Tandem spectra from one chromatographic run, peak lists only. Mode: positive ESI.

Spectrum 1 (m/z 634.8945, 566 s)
# VERY STRONG (> 50 %)
226.9516
# STRONG (20–50 %)
158.9652, 362.9246
# MEDIUM (5–20 %)
215.0935, 219.1038, 245.1159, 276.1333, 294.9274, 297.2469, 298.2452, 308.9002, 417.3716, 418.3226, 458.8156, 484.7759, 484.8196, 529.4246, 536.8062, 549.3342, 598.4036, 633.1550, 633.3879

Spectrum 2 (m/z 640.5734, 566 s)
# VERY STRONG (> 50 %)
174.0086, 240.9379, 297.2160, 305.1622, 356.2665, 357.9046, 392.8719, 412.8211, 414.8230, 482.8016, 638.4343
# STRONG (20–50 %)
151.1414, 226.9600, 262.3061, 285.2901, 290.2445, 333.1693, 362.3529, 398.8568, 460.8348, 480.8217, 511.8103

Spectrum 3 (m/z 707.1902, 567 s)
# VERY STRONG (> 50 %)
115.0804, 226.9393, 226.9499, 288.9255, 369.2168, 438.1611, 458.8458, 523.4177, 565.7703, 600.7704, 703.4714, 704.4742
# STRONG (20–50 %)
195.1530, 227.9559, 239.0809, 247.0593, 249.2297, 351.1184, 371.1792, 480.8372, 580.7841, 705.4825

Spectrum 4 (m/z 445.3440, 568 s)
# VERY STRONG (> 50 %)
116.0486, 135.0005, 223.9005, 240.9267, 242.9142, 279.1516, 300.9021, 311.2953, 391.3019, 413.2991, 413.3519, 414.3073, 414.3636, 443.3681
# STRONG (20–50 %)
108.0792, 190.1553, 213.9609, 259.0162, 342.8451, 357.8410, 392.3405, 443.3204

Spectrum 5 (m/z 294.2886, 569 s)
# VERY STRONG (> 50 %)
90.9750, 97.0468, 110.0624, 153.1156, 208.1755
# STRONG (20–50 %)
107.0399, 112.1116, 159.9760, 229.0317, 247.2124

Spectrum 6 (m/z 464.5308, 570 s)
# VERY STRONG (> 50 %)
124.9451, 178.9770, 181.0470, 218.9276, 226.9513, 232.9781, 242.2794, 242.3042, 243.2900, 260.9557, 262.8606, 263.1862, 275.1731, 293.2094, 294.8902, 337.2174, 382.8650, 389.2552, 393.2074, 418.2418, 462.2717, 462.4902

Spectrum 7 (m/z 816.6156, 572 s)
# VERY STRONG (> 50 %)
184.0716, 271.9972, 402.2271, 473.9286, 540.9369, 651.7120, 707.2896, 757.5027
# STRONG (20–50 %)
158.9565, 342.2080, 404.3392, 419.2462, 431.9237, 447.3515, 463.3495, 509.2946, 573.7423, 638.8437, 703.7091, 745.4218, 755.4833, 758.5533

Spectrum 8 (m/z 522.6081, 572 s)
# VERY STRONG (> 50 %)
125.0228, 159.9709, 219.0332, 277.1774, 284.2803, 311.1337, 331.3682, 365.9763, 385.1866, 389.1685, 406.0601, 420.3787, 438.1730, 442.8110, 447.1118, 487.4323, 489.3216, 489.4228, 503.3803, 519.3539, 519.3992, 520.5599

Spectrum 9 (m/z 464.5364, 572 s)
# VERY STRONG (> 50 %)
132.9911, 161.0288, 169.9258, 170.9536, 172.1124, 190.0209, 226.9541, 237.0958, 242.2699, 270.3349, 271.3047, 272.1306, 284.2937, 291.1056, 294.3029, 300.3123, 300.8846, 338.8656, 348.9753, 448.3276, 461.3104, 462.4923

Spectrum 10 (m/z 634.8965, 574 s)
# VERY STRONG (> 50 %)
226.9522
# STRONG (20–50 %)
361.2387
# MEDIUM (5–20 %)
96.0916, 111.0806, 121.0974, 133.9012, 158.9604, 177.1389, 182.1567, 195.0868, 209.1237, 273.1591, 294.9251, 366.9100, 410.7706, 433.8157, 461.8161, 478.3511, 551.5006, 603.4014, 632.3849, 633.1592

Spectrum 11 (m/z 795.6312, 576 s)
# VERY STRONG (> 50 %)
184.0724
# STRONG (20–50 %)
185.0719
# MEDIUM (5–20 %)
184.1093, 230.1945, 337.0931, 451.2246, 458.8202, 465.1962, 534.1841, 548.8022, 550.8174, 564.7158, 565.7368, 608.7297, 617.7969, 619.7870, 648.7010, 657.2107, 733.4949, 737.4862, 737.5299, 765.4714

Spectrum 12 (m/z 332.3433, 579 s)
# VERY STRONG (> 50 %)
91.0550, 104.9605, 109.0657, 119.0821, 129.9855, 184.8582, 185.1232, 222.0073, 240.2749, 330.2053
# STRONG (20–50 %)
252.7798

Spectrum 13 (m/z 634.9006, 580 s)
# VERY STRONG (> 50 %)
226.9550
# STRONG (20–50 %)
633.3809
# MEDIUM (5–20 %)
127.0684, 158.9691, 160.9770, 226.9978, 227.9613, 230.9146, 282.3081, 294.9400, 296.9888, 363.9146, 374.2561, 390.8754, 394.2278, 447.3802, 465.9117, 497.3998, 600.3553, 607.7877, 632.4600, 633.1477

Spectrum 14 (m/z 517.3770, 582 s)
# VERY STRONG (> 50 %)
106.9518, 130.0503, 135.1348, 158.9772, 165.0914, 226.9557, 338.8449, 343.1956, 364.8109, 364.8488, 380.0114, 400.2135, 426.8127, 442.7185, 451.2387, 474.3243, 485.3271, 500.3802, 515.3943, 515.4427, 515.5252, 515.7916

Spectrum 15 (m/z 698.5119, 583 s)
# VERY STRONG (> 50 %)
362.9196, 430.9128
# STRONG (20–50 %)
159.9657, 217.0807, 226.9436, 264.1251, 265.1828, 311.2842, 354.9166, 367.3274, 424.9016, 430.9453, 504.3528, 540.3077, 560.7721, 581.7559, 594.7804, 613.4421, 620.7318, 627.4868, 696.6513, 698.5020

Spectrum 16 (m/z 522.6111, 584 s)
# VERY STRONG (> 50 %)
128.9460, 235.1288, 249.9932, 250.9561, 271.3282, 276.9208, 285.1263, 300.8921, 301.1405, 313.1857, 322.8751, 322.9149, 323.8695, 324.8564, 366.0493, 371.1527, 402.8902, 465.4885, 491.3170, 503.3368, 520.3770, 520.6562

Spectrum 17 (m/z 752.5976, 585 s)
# VERY STRONG (> 50 %)
349.1970, 350.1991, 711.3747
# STRONG (20–50 %)
133.1222, 137.1436, 210.0733, 213.1157, 221.1180, 231.2054, 263.1026, 263.2446, 275.2327, 337.2725, 350.2289, 393.3103, 394.3405, 397.3226, 484.8952, 613.2470, 647.4316, 653.3132, 709.3787

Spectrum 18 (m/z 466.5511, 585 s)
# VERY STRONG (> 50 %)
127.1440, 158.9694, 214.2654, 270.3108, 420.4451, 464.5264
# STRONG (20–50 %)
146.1534, 221.1014, 224.9196, 242.2860, 251.1673, 256.3041, 268.8321, 322.3473, 324.3314, 357.1500, 385.2183, 399.2075, 399.7957, 400.2251, 401.2599, 421.4567

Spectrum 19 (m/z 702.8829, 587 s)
# VERY STRONG (> 50 %)
226.9538, 362.9191
# STRONG (20–50 %)
97.0843, 228.9616, 294.9513, 295.9504, 339.2001, 420.8575, 559.2552, 635.4287, 640.6768, 669.4666, 700.6380
# MEDIUM (5–20 %)
227.9625, 313.2426, 330.8703, 363.9457, 417.2921, 430.9096, 430.9385, 446.3657, 543.7543

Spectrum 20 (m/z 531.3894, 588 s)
# VERY STRONG (> 50 %)
529.4314
# STRONG (20–50 %)
121.0996, 129.9846, 142.9362, 240.9285, 240.9729, 300.8893, 347.9227, 362.8428, 369.8446, 370.8739, 394.8385, 396.1907, 398.8029, 422.8788, 433.1866, 472.8405, 499.3935, 526.1519, 528.8277, 529.3079, 529.4026

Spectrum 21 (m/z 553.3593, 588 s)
# VERY STRONG (> 50 %)
497.2802
# STRONG (20–50 %)
441.2303, 498.2758
# MEDIUM (5–20 %)
129.9805, 212.0240, 226.2494, 256.2415, 282.3158, 330.8713, 353.2098, 389.2968, 442.2254, 444.1938, 447.1234, 497.5840, 498.3604, 505.4380, 508.2848, 550.6293, 551.3229, 551.3617, 551.7827

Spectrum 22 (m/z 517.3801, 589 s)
# VERY STRONG (> 50 %)
158.9679, 226.9544, 242.9405, 382.8367, 515.3397
# STRONG (20–50 %)
95.0831, 108.9663, 153.1387, 174.9398, 197.0697, 200.9599, 266.8679, 271.1429, 300.8729, 313.0959, 322.8665, 365.8305, 381.2811, 383.8944, 401.8593, 515.4006, 515.4478

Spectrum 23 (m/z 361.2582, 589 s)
# VERY STRONG (> 50 %)
90.9821, 104.9673, 158.9670, 226.9582, 253.1732
# STRONG (20–50 %)
102.9559, 122.9757, 139.0719, 147.1146, 178.9807, 179.1495, 185.1183, 268.2989, 269.3355, 282.8694, 300.8864, 346.7233, 348.1760
# MEDIUM (5–20 %)
91.0799, 278.9076

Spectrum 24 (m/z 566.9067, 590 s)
# VERY STRONG (> 50 %)
226.9513
# STRONG (20–50 %)
158.9694
# MEDIUM (5–20 %)
142.9362, 155.0114, 156.1720, 163.1023, 191.1882, 227.9599, 228.9481, 228.9692, 254.3157, 282.3182, 284.2974, 306.0532, 322.8797, 362.9413, 420.8381, 429.3015, 510.5493, 520.6031, 532.2898, 533.3821

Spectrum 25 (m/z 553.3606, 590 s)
# VERY STRONG (> 50 %)
497.2754
# STRONG (20–50 %)
254.2811, 441.2145, 498.2795
# MEDIUM (5–20 %)
158.9772, 162.9526, 216.9102, 233.1731, 256.2585, 263.1902, 273.9089, 322.8654, 342.8349, 396.8637, 458.4343, 499.3020, 499.3151, 502.7892, 512.7889, 516.8353, 551.3439, 551.6696

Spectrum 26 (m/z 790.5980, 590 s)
# VERY STRONG (> 50 %)
184.0749
# STRONG (20–50 %)
107.9720, 149.0546, 183.9509, 226.9534, 277.2059, 310.2378, 327.1846, 348.2417, 362.9348, 401.2803, 461.3677, 519.8591, 585.5423, 607.5012, 645.2240, 649.4985, 652.7098, 732.3570, 732.5281, 788.5510, 790.5975

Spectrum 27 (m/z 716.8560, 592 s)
# VERY STRONG (> 50 %)
142.9050, 242.9313, 349.2918, 398.8857, 466.5538, 466.8742, 558.7767, 558.8408
# STRONG (20–50 %)
225.9792, 243.9518, 301.2060, 368.3466, 432.4000, 488.8546, 510.2519, 528.8038, 534.8517, 536.8443, 547.2917, 558.8074, 662.7331, 689.1404

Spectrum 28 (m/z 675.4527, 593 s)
# VERY STRONG (> 50 %)
129.9843, 226.9525, 279.0754, 343.1471, 376.9009, 466.5307, 490.7925, 512.8643, 541.2940, 555.4379, 558.7603, 599.2220, 673.4319
# STRONG (20–50 %)
107.0318, 122.0881, 270.9727, 386.2917, 423.2827, 492.3927, 532.5226, 533.5233, 533.9320

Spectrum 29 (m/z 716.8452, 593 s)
# VERY STRONG (> 50 %)
158.9577, 226.9523, 379.9099, 448.8559, 466.5512, 466.8777, 534.8406, 538.8047, 540.7840, 569.2281, 580.7652, 584.7392, 587.7382
# STRONG (20–50 %)
292.9135, 399.8906, 411.2858, 456.8553, 467.8678, 560.7863, 639.7094, 682.3718, 713.9423

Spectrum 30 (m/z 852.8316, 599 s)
# VERY STRONG (> 50 %)
466.5322, 467.5285
# STRONG (20–50 %)
184.0744, 238.0406, 343.1664, 378.9000, 390.3752, 405.0969, 430.9195, 534.8231, 534.8678, 556.8349, 558.7993, 624.7949, 662.7396, 670.7946, 671.0469, 674.7758, 707.1868, 746.6685, 761.8261, 768.8610

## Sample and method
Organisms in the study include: Acropora yongei, Pocillopora damicornis, Bryopsis, Halimeda
Instrument: maXis
Run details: method: maXis instrument
Data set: coral-algae laboratory interaction experiments
